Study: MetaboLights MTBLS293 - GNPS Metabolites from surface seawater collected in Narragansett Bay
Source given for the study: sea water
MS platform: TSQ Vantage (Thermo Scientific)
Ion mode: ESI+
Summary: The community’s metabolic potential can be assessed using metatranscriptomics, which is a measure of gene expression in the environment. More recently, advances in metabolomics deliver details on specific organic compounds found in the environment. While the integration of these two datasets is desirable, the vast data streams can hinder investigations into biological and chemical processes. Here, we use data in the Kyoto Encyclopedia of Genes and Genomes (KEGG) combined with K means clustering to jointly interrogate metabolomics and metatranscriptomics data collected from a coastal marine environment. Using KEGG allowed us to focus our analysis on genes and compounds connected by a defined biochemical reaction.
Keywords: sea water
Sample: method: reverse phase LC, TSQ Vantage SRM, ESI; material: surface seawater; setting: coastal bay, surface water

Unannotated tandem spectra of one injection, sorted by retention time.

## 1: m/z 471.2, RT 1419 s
mz,intensity
217.9,360
227.2,41
233.1,51
248.2,76
300.0,59
328.1,50
336.3,56
337.4,48
341.2,53
349.1,90
357.2,56
382.1,50
384.2,90
421.2,60
424.9,161
430.0,999
442.4,47
452.4,70
453.2,308
456.3,73

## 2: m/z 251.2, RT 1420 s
mz,intensity
105.0,68
131.0,89
133.1,40
169.4,66
171.1,80
185.0,999
195.0,69
209.2,97
209.8,78
219.2,41
233.2,266
236.1,68
238.9,71
251.1,321

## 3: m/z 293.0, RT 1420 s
mz,intensity
121.1,239
149.2,49
159.1,62
162.1,57
172.9,51
177.3,71
187.1,62
211.1,68
213.1,60
219.1,999
220.2,196
222.2,140
224.2,97
233.2,115
237.4,43
243.1,129
250.1,70
261.0,48
264.2,80
275.1,291
277.2,46
293.0,219

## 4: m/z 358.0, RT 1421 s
mz,intensity
301.1,247
316.9,999
325.3,42
339.2,93
358.2,171

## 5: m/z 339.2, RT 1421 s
mz,intensity
176.1,107
212.3,93
225.3,129
240.5,120
251.2,96
252.0,86
256.3,999
257.3,290
271.3,155
280.5,144
281.2,206
282.3,114
289.3,150
290.5,124
297.2,142
300.9,113
303.3,129
311.1,230
317.5,123
321.0,600
322.2,157
339.0,360

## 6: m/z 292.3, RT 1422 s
mz,intensity
177.2,45
213.1,209
219.3,999
246.2,47
250.8,110
264.1,61
274.2,122
292.1,393

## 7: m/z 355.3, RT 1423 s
mz,intensity
103.1,188
174.6,89
175.1,95
176.0,95
218.7,149
223.1,55
241.0,90
248.1,104
271.0,134
296.3,75
299.3,78
300.2,51
306.4,50
309.3,86
313.2,999
314.1,539
331.0,144
331.9,89
332.4,95
337.1,509
337.9,102
355.4,120

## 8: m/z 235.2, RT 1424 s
mz,intensity
179.1,427
180.0,999

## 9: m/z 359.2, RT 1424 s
mz,intensity
121.1,17
125.0,17
189.3,26
201.0,12
233.2,15
251.3,61
265.3,24
272.1,15
272.9,12
278.0,47
301.1,45
303.2,24
314.1,27
316.9,57
318.0,151
318.9,19
323.2,14
328.1,42
330.5,13
341.2,268
342.5,18
359.2,999

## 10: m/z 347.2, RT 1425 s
mz,intensity
118.0,167
119.2,146
167.8,285
180.9,191
200.2,419
201.0,354
217.1,284
237.2,231
240.6,242
264.3,999
265.1,552
275.5,246
277.4,139
278.2,111
279.1,154
287.1,174
290.4,281
297.1,145
305.9,235
328.4,206
329.2,594
347.2,613

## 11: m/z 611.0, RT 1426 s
mz,intensity
316.9,206
317.9,144
318.8,999
594.8,74

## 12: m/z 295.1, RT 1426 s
mz,intensity
217.0,999
218.0,515
219.0,96
295.1,174
